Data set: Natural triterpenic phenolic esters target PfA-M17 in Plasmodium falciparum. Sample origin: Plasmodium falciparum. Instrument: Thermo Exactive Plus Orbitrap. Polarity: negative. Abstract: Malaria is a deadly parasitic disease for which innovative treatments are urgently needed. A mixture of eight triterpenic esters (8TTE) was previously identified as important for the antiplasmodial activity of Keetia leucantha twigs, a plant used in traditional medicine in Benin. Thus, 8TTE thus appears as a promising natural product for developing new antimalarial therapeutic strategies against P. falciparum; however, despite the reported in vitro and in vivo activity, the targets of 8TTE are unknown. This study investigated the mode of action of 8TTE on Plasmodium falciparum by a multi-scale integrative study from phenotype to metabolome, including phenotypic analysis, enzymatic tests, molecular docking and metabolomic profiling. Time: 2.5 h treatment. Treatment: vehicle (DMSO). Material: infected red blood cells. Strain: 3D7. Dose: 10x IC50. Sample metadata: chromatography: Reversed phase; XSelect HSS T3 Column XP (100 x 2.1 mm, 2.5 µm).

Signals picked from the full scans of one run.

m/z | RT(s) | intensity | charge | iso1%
141.016 | 386 | 3.8e6 | - | -
87.044 | 386 | 3.3e6 | - | -
304.113 | 387 | 1.3e6 | 1 | 12
87.044 | 389 | 3.2e6 | - | -
87.044 | 391 | 3.2e6 | - | -
245.042 | 392 | 9.4e5 | 1 | 6
211.000 | 393 | 8.7e5 | 1 | 5
87.044 | 395 | 3.4e6 | - | -
127.001 | 398 | 3.9e5 | 1 | 3
87.045 | 403 | 3.4e6 | - | -
223.019 | 403 | 5.0e5 | - | -
87.044 | 404 | 3.5e6 | - | -
217.002 | 404 | 1.8e6 | - | -
158.118 | 404 | 9.8e5 | - | -
274.201 | 405 | 4.8e5 | 1 | 14
290.196 | 405 | 3.9e5 | 1 | 14
158.118 | 406 | 1.0e6 | 1 | 8
87.045 | 408 | 3.4e6 | - | -
206.084 | 409 | 1.3e6 | 1 | 10
87.044 | 409 | 3.3e6 | - | -
92.927 | 410 | 5.0e5 | - | -
221.851 | 411 | 8.6e5 | 1 | 18
94.924 | 411 | 4.6e5 | - | -
162.838 | 412 | 7.8e5 | - | -
160.841 | 412 | 7.7e5 | - | -
257.818 | 412 | 9.3e5 | - | -
87.044 | 415 | 3.3e6 | - | -
255.821 | 415 | 1.0e6 | - | -
247.092 | 415 | 1.4e6 | 1 | 11
327.232 | 417 | 6.1e5 | 1 | 17
94.924 | 419 | 5.4e5 | - | -
195.810 | 419 | 4.1e6 | - | -
419.089 | 420 | 5.7e5 | 1 | 13
304.113 | 420 | 5.1e5 | 1 | 13
201.801 | 420 | 4.8e5 | - | -
383.112 | 420 | 4.7e5 | 1 | 13
92.927 | 421 | 8.5e5 | - | -
219.854 | 421 | 4.3e5 | - | -
96.969 | 422 | 1.4e6 | - | -
132.945 | 423 | 1.2e6 | - | -
94.925 | 423 | 5.3e5 | - | -
204.090 | 423 | 1.1e6 | 1 | 9
216.091 | 423 | 8.9e5 | 1 | 9
134.943 | 423 | 7.1e5 | - | -
144.034 | 423 | 6.1e5 | 1 | 5
420.224 | 423 | 5.8e5 | 1 | 17
202.143 | 423 | 5.6e5 | 1 | 13
253.100 | 423 | 5.3e5 | 1 | 8
238.120 | 423 | 4.8e5 | 1 | 12
418.227 | 423 | 4.7e5 | 1 | 17
201.100 | 424 | 8.0e5 | 1 | 5
154.927 | 425 | 2.3e6 | - | -
156.924 | 425 | 7.4e5 | - | -
216.927 | 425 | 1.5e6 | - | -
252.904 | 425 | 6.2e5 | - | -
314.904 | 426 | 1.5e6 | - | -
412.880 | 426 | 1.3e6 | - | -
250.156 | 426 | 5.1e5 | 1 | 14
196.949 | 426 | 2.8e6 | - | -
510.856 | 426 | 6.1e5 | - | -
140.976 | 426 | 5.9e5 | - | -
156.990 | 427 | 1.1e6 | - | -
134.894 | 427 | 6.7e5 | - | -
270.138 | 427 | 6.2e5 | - | -
272.135 | 427 | 4.3e5 | - | -
390.911 | 431 | 6.9e5 | - | -
140.976 | 431 | 3.5e6 | - | -
194.964 | 431 | 1.5e6 | - | -
132.943 | 431 | 1.0e6 | - | -
390.885 | 431 | 5.9e5 | - | -
293.061 | 431 | 4.5e5 | - | -
292.956 | 431 | 4.5e5 | - | -
176.951 | 431 | 3.9e5 | - | -
176.917 | 431 | 3.8e5 | - | -
782.803 | 432 | 8.3e5 | - | -
122.965 | 432 | 7.8e5 | - | -
177.939 | 432 | 5.5e5 | - | -
139.979 | 433 | 7.3e5 | - | -
158.924 | 433 | 2.2e6 | - | -
195.949 | 433 | 1.9e6 | - | -
194.558 | 433 | 8.0e5 | - | -
537.736 | 433 | 7.1e5 | - | -
588.855 | 434 | 5.0e5 | - | -
195.332 | 434 | 3.9e5 | - | -
684.827 | 434 | 3.0e6 | - | -
490.879 | 434 | 7.0e5 | - | -
194.926 | 435 | 1.3e6 | - | -
194.952 | 435 | 1.1e6 | - | -
292.885 | 435 | 5.5e5 | - | -
98.973 | 435 | 2.1e6 | - | -
119.034 | 435 | 6.2e5 | - | -
195.809 | 436 | 3.6e6 | 1 | 3
194.950 | 436 | 2.8e6 | - | -
176.939 | 436 | 7.7e5 | - | -
178.939 | 436 | 7.2e5 | - | -
98.973 | 437 | 1.7e6 | - | -
265.167 | 437 | 1.2e6 | 1 | 16
201.801 | 437 | 7.0e5 | - | -
134.950 | 437 | 4.1e5 | - | -
214.112 | 437 | 1.3e6 | 1 | 11
